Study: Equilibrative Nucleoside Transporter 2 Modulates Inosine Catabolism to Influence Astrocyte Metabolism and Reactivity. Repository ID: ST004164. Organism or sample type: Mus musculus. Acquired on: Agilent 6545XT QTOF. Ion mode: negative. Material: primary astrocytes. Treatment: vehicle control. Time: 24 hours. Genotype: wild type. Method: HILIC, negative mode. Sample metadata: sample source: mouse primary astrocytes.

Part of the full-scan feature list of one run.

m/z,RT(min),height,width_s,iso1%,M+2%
234.0,6.83,3.9e2,16,-,-
85.0,6.89,5.6e2,4,-,-
85.0,6.97,5.5e2,5,-,-
80.9,6.97,4.1e2,5,-,-
79.0,7.02,2.6e3,4,-,-
85.0,7.02,5.4e2,3,-,-
234.0,7.04,4.0e2,4,-,-
121.0,7.09,2.7e3,120,-,-
234.0,7.12,4.7e2,3,-,-
79.0,7.16,2.5e3,8,-,-
85.0,7.16,5.7e2,8,-,-
176.9,7.16,4.9e2,78,-,-
116.9,7.17,4.5e2,65,-,-
234.0,7.19,4.0e2,6,-,-
165.0,7.24,7.4e2,180,-,-
79.0,7.25,2.2e3,3,-,-
234.0,7.30,5.2e2,8,-,-
80.9,7.30,4.1e2,18,-,-
79.0,7.33,2.0e3,22,-,-
234.0,7.34,4.7e2,12,-,-
62.0,7.39,4.9e2,99,-,-
232.9,7.42,1.6e3,49,-,-
85.0,7.44,5.1e2,11,-,-
234.0,7.46,5.3e2,9,-,-
194.9,7.50,7.0e2,80,-,-
265.1,7.51,4.9e2,37,-,-
80.9,7.55,3.9e2,9,-,-
1239.6,7.60,5.3e2,3,-,-
1239.9,7.61,5.2e2,2,-,-
167.0,7.61,3.9e2,23,-,-
197.0,7.64,1.9e3,71,-,-
234.0,7.66,3.9e2,3,-,-
79.0,7.73,1.7e3,8,-,-
85.0,7.73,4.8e2,12,-,-
85.0,7.88,5.0e2,9,-,-
80.9,7.88,4.1e2,30,-,-
79.0,7.96,1.5e3,8,-,-
79.0,8.02,1.4e3,9,-,-
85.0,8.04,4.4e2,4,-,-
79.0,8.21,1.4e3,6,-,-
197.0,8.24,2.0e3,29,-,-
194.9,8.28,8.7e2,227,-,-
87.0,8.35,9.7e2,80,-,-
121.0,8.43,2.5e3,227,-,-
197.0,8.47,1.7e3,2,-,-
258.9,8.47,4.5e2,51,-,-
111.0,8.49,6.9e2,67,-,-
303.5,8.49,4.2e2,33,-,-
79.0,8.52,1.2e3,3,-,-
417.1,8.52,4.4e2,37,-,-
483.7,8.58,3.9e2,16,-,-
435.1,8.60,1.3e3,41,30,-
252.0,8.60,3.8e2,21,-,-
116.9,8.62,4.8e2,111,-,-
483.4,8.65,4.0e2,11,-,-
79.0,8.77,1.2e3,7,-,-
174.0,8.77,9.5e2,234,-,-
136.9,8.81,2.6e3,232,11,-
119.0,8.82,2.9e3,360,-,-
179.0,8.82,6.6e2,150,-,-
683.3,8.85,1.2e3,16,27,-
154.9,8.90,8.9e3,235,-,-
173.0,8.91,1.1e4,238,-,-
156.9,8.92,6.7e2,229,-,-
78.0,8.96,8.6e2,171,-,-
197.0,9.01,2.2e3,47,-,-
79.0,9.02,1.1e3,11,-,-
155.9,9.02,8.7e2,228,-,-
483.4,9.09,4.0e2,8,-,-
77.0,9.15,1.1e4,329,-,-
176.9,9.17,5.5e2,228,-,-
79.0,9.17,1.1e3,8,-,-
62.0,9.18,3.9e2,18,-,-
483.4,9.22,5.1e2,8,-,-
79.0,9.26,1.2e3,6,-,-
232.9,9.31,2.6e3,236,-,-
197.0,9.32,1.8e3,4,-,-
62.0,9.32,3.8e2,12,-,-
79.0,9.37,1.1e3,2,-,-
167.0,9.39,4.7e2,171,-,-
79.0,9.40,8.6e2,2,-,-
197.0,9.46,1.8e3,8,-,-
463.1,9.46,4.2e2,9,-,-
372.1,9.47,3.9e2,10,-,-
120.0,9.54,3.8e2,6,-,-
116.9,9.60,3.8e2,4,-,-
197.0,9.62,1.9e3,14,-,-
303.5,9.65,4.8e2,45,-,-
79.0,9.66,1.0e3,7,-,-
95.0,9.67,2.3e3,341,-,-
79.0,9.69,1.1e3,3,-,-
116.9,9.72,3.9e2,9,-,-
197.0,9.76,1.7e3,7,-,-
120.0,9.79,4.6e2,3,-,-
79.0,9.82,9.7e2,3,-,-
97.0,9.83,5.4e2,123,-,-
281.5,9.89,4.1e2,5,-,-
116.9,9.91,3.9e2,2,-,-
463.1,9.94,4.7e2,23,-,-
469.1,9.94,4.3e2,28,-,-
197.0,9.96,1.9e3,11,-,-
120.0,9.98,4.5e2,5,-,-
489.4,10.00,4.4e2,45,-,-
120.0,10.03,4.4e2,5,-,-
79.0,10.04,1.2e3,4,-,-
467.0,10.05,3.9e2,9,-,-
197.0,10.08,1.7e3,24,-,-
463.0,10.09,4.2e2,5,-,-
120.0,10.09,4.0e2,6,-,-
233.9,10.11,5.7e2,214,-,-
237.6,10.11,3.9e2,7,-,-
79.0,10.11,1.0e3,2,-,-
467.1,10.26,3.9e2,20,-,-
79.0,10.28,9.4e2,4,-,-
396.9,10.31,4.8e2,68,-,-
208.0,10.31,4.0e2,52,-,-
120.0,10.40,4.5e2,8,-,-
79.0,10.41,9.5e2,7,-,-
463.1,10.45,4.9e2,23,-,-
467.0,10.46,5.1e2,8,-,-
120.0,10.48,4.2e2,7,-,-
396.8,10.51,3.9e2,5,-,-
463.0,10.54,5.6e2,5,-,-
79.0,10.56,8.6e2,4,-,-
120.0,10.57,4.8e2,3,-,-
62.0,10.59,4.2e2,6,-,-
79.0,10.61,8.4e2,10,-,-
120.0,10.61,4.0e2,4,-,-
467.1,10.62,4.6e2,7,-,-
456.1,10.66,4.6e2,13,-,-
120.0,10.67,5.0e2,8,-,-
197.0,10.69,1.8e3,38,-,-
463.1,10.71,4.9e2,9,-,-
234.9,10.72,4.1e2,147,-,-
281.5,10.74,3.8e2,11,-,-
175.0,10.76,8.1e2,232,-,-
463.1,10.76,5.1e2,8,-,-
79.0,10.77,7.6e2,2,-,-
468.7,10.82,4.0e2,4,-,-
372.1,10.84,4.0e2,28,-,-
544.8,10.84,3.8e2,9,-,-
79.0,10.87,8.4e2,15,-,-
120.0,10.87,5.5e2,9,-,-
489.1,10.91,4.3e2,12,-,-
396.9,10.92,5.0e2,30,-,-
347.1,10.92,3.8e2,32,-,-
281.1,10.94,3.9e2,27,-,-
120.0,10.97,4.5e2,5,-,-
234.9,10.97,4.1e2,39,-,-
463.0,10.98,4.7e2,11,-,-
120.0,11.03,5.0e2,6,-,-
456.0,11.05,3.8e2,16,-,-
466.8,11.06,4.3e2,29,-,-
404.1,11.08,3.9e2,42,-,-
463.0,11.10,6.3e2,12,-,-
79.0,11.13,8.8e2,8,-,-
120.0,11.15,7.0e2,6,-,-
120.0,11.20,5.2e2,4,-,-
66.0,11.20,4.2e2,27,-,-
466.9,11.21,6.3e2,28,-,-
265.1,11.25,9.0e2,241,-,-
463.0,11.25,5.7e2,9,-,-
97.0,11.27,5.6e2,10,-,-
79.0,11.30,9.4e2,13,-,-
396.9,11.30,6.2e2,11,-,-
463.0,11.30,5.7e2,5,-,-
467.0,11.31,5.2e2,47,-,-
292.9,11.33,9.8e2,178,-,-
257.0,11.33,7.2e2,188,-,-
445.0,11.33,4.1e2,18,-,-
396.9,11.35,9.1e2,6,-,-
469.4,11.35,5.4e2,79,-,-
301.0,11.35,5.1e2,32,-,-
462.5,11.35,4.7e2,22,-,-
352.4,11.35,4.7e2,16,-,-
469.1,11.36,7.3e2,58,-,-
336.9,11.37,2.2e3,26,-,-
344.0,11.37,5.1e2,170,-,-
258.9,11.38,7.3e2,144,-,-
120.0,11.38,6.5e2,10,-,-
360.9,11.38,6.1e2,24,-,-
463.0,11.38,5.2e2,2,-,-
97.0,11.38,4.1e2,3,-,-
416.1,11.39,6.2e2,97,-,-
468.7,11.39,5.6e2,68,-,-
335.9,11.40,6.1e2,26,-,-
79.0,11.40,9.9e2,5,-,-
396.9,11.40,8.3e2,2,36,-
544.4,11.40,6.3e2,58,-,-
337.9,11.40,6.1e2,22,-,-
544.1,11.40,4.4e2,28,-,-
382.1,11.41,5.0e2,41,-,-
233.0,11.41,5.0e2,178,-,-
483.4,11.42,1.1e3,73,43,-
120.0,11.42,5.9e2,2,-,-
347.1,11.42,4.3e2,16,-,-
423.1,11.42,3.9e2,10,-,-
303.5,11.44,9.0e2,57,-,-
189.0,11.44,8.8e2,91,-,-
550.4,11.44,5.1e2,66,-,-
